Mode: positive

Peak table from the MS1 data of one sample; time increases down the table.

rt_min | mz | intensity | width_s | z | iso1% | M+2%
18.87 | 184.984 | 6.1e0 | 3 | - | - | -
18.89 | 258.884 | 1.7e1 | 5 | - | - | -
18.91 | 102.099 | 5.4e0 | 6 | - | - | -
18.92 | 111.029 | 8.2e0 | 5 | - | - | -
18.92 | 119.060 | 6.1e0 | 3 | - | - | -
18.93 | 143.963 | 2.6e1 | 4 | - | - | -
18.93 | 101.945 | 4.1e0 | 4 | - | - | -
18.94 | 130.968 | 3.3e1 | 7 | - | - | -
18.94 | 179.087 | 5.1e0 | 4 | - | - | -
18.94 | 103.961 | 3.4e0 | 5 | - | - | -
18.95 | 163.947 | 1.2e1 | 6 | - | - | -
18.96 | 150.044 | 3.0e0 | 5 | - | - | -
18.98 | 100.930 | 1.2e1 | 12 | - | - | -
18.98 | 406.772 | 2.0e0 | 7 | - | - | -
18.98 | 447.727 | 2.0e0 | 5 | - | - | -
18.99 | 116.954 | 5.2e0 | 6 | - | - | -
18.99 | 105.961 | 4.5e0 | 4 | - | - | -
19.00 | 125.967 | 4.1e0 | 7 | - | - | -
19.01 | 114.976 | 1.1e1 | 9 | - | - | -
19.02 | 130.973 | 2.9e1 | 6 | - | - | -
19.03 | 128.956 | 3.9e1 | 6 | - | - | -
19.03 | 135.948 | 3.5e1 | 12 | - | - | -
19.03 | 116.947 | 1.0e1 | 4 | - | - | -
19.03 | 137.972 | 3.9e0 | 3 | - | - | -
19.03 | 118.945 | 5.0e1 | 24 | - | - | -
19.05 | 102.089 | 9.0e0 | 3 | - | - | -
19.06 | 146.947 | 2.1e1 | 4 | - | - | -
19.06 | 112.963 | 8.4e0 | 5 | - | - | -
19.06 | 114.081 | 5.9e0 | 5 | - | - | -
19.06 | 210.925 | 3.0e0 | 4 | - | - | -
19.08 | 208.935 | 3.0e0 | 4 | - | - | -
19.09 | 130.969 | 2.4e1 | 4 | - | - | -
19.09 | 116.945 | 6.1e0 | 4 | - | - | -
19.09 | 175.039 | 3.0e0 | 5 | - | - | -
19.09 | 158.964 | 7.2e1 | 16 | - | - | -
19.09 | 408.787 | 1.0e1 | 3 | - | - | -
19.09 | 129.958 | 5.1e0 | 4 | - | - | -
19.10 | 160.972 | 3.0e0 | 7 | - | - | -
19.10 | 131.927 | 2.0e0 | 5 | - | - | -
19.12 | 363.787 | 2.0e0 | 3 | - | - | -
19.15 | 142.958 | 1.0e1 | 6 | - | - | -
19.16 | 158.968 | 6.4e1 | 4 | - | - | -
19.16 | 111.966 | 4.1e0 | 3 | - | - | -
19.18 | 117.935 | 4.1e1 | 4 | - | - | -
19.18 | 143.967 | 2.5e1 | 6 | - | - | -
19.20 | 281.060 | 7.1e0 | 8 | - | - | -
19.20 | 100.935 | 1.4e1 | 4 | - | - | -
19.20 | 139.988 | 1.0e1 | 4 | - | - | -
19.21 | 154.980 | 8.5e0 | 3 | - | - | -
19.21 | 156.972 | 7.1e0 | 4 | - | - | -
19.22 | 130.973 | 3.0e1 | 6 | - | - | -
19.22 | 143.960 | 2.1e1 | 3 | - | - | -
19.22 | 126.947 | 8.1e0 | 3 | - | - | -
19.22 | 171.150 | 6.1e0 | 4 | - | - | -
19.23 | 118.945 | 5.0e1 | 22 | - | - | -
19.23 | 184.982 | 4.6e0 | 4 | - | - | -
19.24 | 131.961 | 7.1e0 | 4 | - | - | -
19.24 | 115.942 | 4.1e0 | 4 | - | - | -
19.25 | 139.023 | 9.1e0 | 4 | - | - | -
19.25 | 105.961 | 8.1e0 | 5 | - | - | -
19.26 | 128.955 | 3.3e1 | 5 | - | - | -
19.26 | 126.941 | 8.5e0 | 4 | - | - | -
19.27 | 170.911 | 4.1e0 | 4 | - | - | -
19.27 | 513.884 | 2.0e0 | 3 | - | - | -
19.29 | 142.968 | 1.5e1 | 5 | - | - | -
19.29 | 102.095 | 5.2e0 | 6 | - | - | -
19.30 | 135.950 | 3.3e1 | 15 | - | - | -
19.30 | 455.782 | 2.0e0 | 4 | - | - | -
19.31 | 154.975 | 9.1e0 | 5 | - | - | -
19.32 | 114.073 | 1.0e1 | 4 | - | - | -
19.34 | 113.965 | 5.0e1 | 4 | - | - | -
19.34 | 163.104 | 1.1e1 | 5 | - | - | -
19.34 | 165.064 | 4.1e0 | 6 | - | - | -
19.36 | 107.956 | 2.2e1 | 8 | - | - | -
19.36 | 151.955 | 5.1e0 | 7 | - | - | -
19.36 | 146.939 | 1.6e1 | 7 | - | - | -
19.36 | 100.933 | 1.4e1 | 7 | - | - | -
19.37 | 153.954 | 4.1e0 | 4 | - | - | -
19.37 | 111.972 | 3.0e0 | 2 | - | - | -
19.38 | 158.966 | 6.0e1 | 5 | - | - | -
19.38 | 186.964 | 1.9e1 | 2 | - | - | -
19.40 | 161.000 | 4.1e0 | 3 | - | - | -
19.41 | 111.032 | 6.1e0 | 5 | - | - | -
19.41 | 105.937 | 3.0e0 | 5 | - | - | -
19.42 | 470.812 | 7.1e0 | 4 | - | - | -
19.42 | 158.002 | 4.1e0 | 3 | - | - | -
19.42 | 108.946 | 2.0e0 | 3 | - | - | -
19.43 | 117.939 | 4.7e1 | 4 | - | - | -
19.44 | 113.968 | 4.8e1 | 4 | - | - | -
19.46 | 147.061 | 5.1e0 | 4 | - | - | -
